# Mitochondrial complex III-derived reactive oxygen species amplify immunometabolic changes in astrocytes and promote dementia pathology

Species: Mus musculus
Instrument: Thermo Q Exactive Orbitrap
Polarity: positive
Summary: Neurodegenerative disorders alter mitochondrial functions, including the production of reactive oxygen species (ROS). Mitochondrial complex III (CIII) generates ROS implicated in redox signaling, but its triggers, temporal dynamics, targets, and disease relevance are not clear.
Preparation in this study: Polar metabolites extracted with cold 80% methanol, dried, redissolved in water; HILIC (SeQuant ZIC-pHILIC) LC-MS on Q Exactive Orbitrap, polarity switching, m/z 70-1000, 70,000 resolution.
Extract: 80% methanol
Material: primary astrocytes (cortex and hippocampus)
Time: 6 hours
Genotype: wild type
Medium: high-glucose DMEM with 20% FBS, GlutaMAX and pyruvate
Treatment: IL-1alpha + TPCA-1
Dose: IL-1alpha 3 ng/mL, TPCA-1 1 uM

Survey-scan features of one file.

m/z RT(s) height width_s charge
132.066 594 9.7e6 15 1
389.178 594 9.1e6 8 1
463.180 594 3.5e6 6 2
258.121 594 1.9e6 15 -
411.160 594 1.4e6 8 1
259.107 594 1.2e6 15 -
668.263 594 1.1e6 5 1
665.745 594 1.0e6 11 2
258.128 594 1.0e6 14 -
783.800 594 6.6e5 8 1
258.087 594 5.3e5 15 -
586.173 594 5.2e5 12 2
334.629 595 9.9e5 8 2
221.018 595 8.8e5 8 -
247.128 595 7.9e5 8 1
132.076 597 2.2e8 13 1
133.080 597 9.6e6 13 1
263.145 597 2.7e6 8 1
133.073 597 2.4e6 9 -
154.058 597 2.3e6 11 1
168.076 597 1.0e6 13 1
249.155 597 5.1e5 8 -
200.072 599 8.9e5 9 -
114.066 599 8.7e5 15 -
74.060 599 8.0e5 6 -
136.048 599 7.0e5 7 -
157.073 599 6.0e5 5 -
90.055 600 8.7e6 7 -
90.055 601 2.4e7 6 -
129.066 602 5.7e6 6 1
132.072 602 1.3e6 14 -
132.072 602 1.3e6 5 -
132.101 602 1.1e6 12 -
134.081 602 9.2e5 16 -
95.060 602 6.5e5 12 -
217.129 602 5.9e5 13 -
156.069 603 1.5e6 12 -
156.068 603 7.7e5 9 -
659.248 603 5.3e5 6 1
399.136 603 4.8e5 9 -
74.060 604 3.3e6 6 1
161.092 604 9.3e5 14 -
129.066 606 4.7e6 6 -
81.045 606 1.1e6 59 -
441.155 606 4.7e5 12 1
156.076 607 3.8e8 15 -
120.065 607 1.1e8 14 1
90.055 607 6.4e7 8 1
110.071 607 1.2e7 14 -
102.055 607 8.7e6 9 1
74.060 607 3.6e6 7 1
89.107 607 7.9e5 16 -
131.081 608 2.0e6 15 1
380.165 609 2.2e7 12 1
402.147 609 1.6e7 12 1
418.121 609 9.6e5 11 1
260.123 609 6.4e5 11 1
157.080 610 2.6e7 15 1
102.055 610 6.2e6 5 1
157.074 610 4.1e6 15 -
156.083 610 2.7e6 15 -
156.082 610 1.8e6 16 -
111.074 610 1.0e6 14 -
247.057 610 7.0e5 9 -
82.052 610 5.5e5 15 -
760.583 610 4.7e5 22 1
163.133 611 3.1e6 218 -
105.042 611 8.4e5 18 -
178.058 613 6.7e6 16 1
391.101 613 2.7e6 12 1
203.052 613 2.6e6 12 1
196.063 613 1.3e6 11 -
130.086 613 8.6e5 13 -
390.104 613 7.5e5 12 -
244.079 613 7.0e5 11 -
511.154 613 5.2e5 8 1
90.055 614 4.8e7 7 1
335.094 614 1.6e6 12 1
189.123 614 1.2e6 11 1
234.076 614 1.2e6 12 -
251.054 614 7.4e5 9 -
146.092 614 7.3e5 13 -
229.118 619 3.9e6 14 1
304.099 619 6.7e5 7 1
169.058 620 4.6e6 6 1
171.076 620 3.1e6 4 -
265.111 620 8.1e5 6 1
185.032 620 5.4e5 6 -
282.118 621 3.8e6 11 1
252.107 621 1.7e6 6 1
198.097 621 1.4e6 5 -
112.023 621 7.6e5 13 -
169.985 621 6.9e5 6 -
131.118 621 5.2e5 5 -
110.027 622 1.3e7 14 -
148.080 622 1.2e7 5 -
84.044 622 3.2e6 4 -
180.086 622 7.6e5 6 -
192.123 622 7.0e5 7 -
92.016 622 6.7e5 15 -
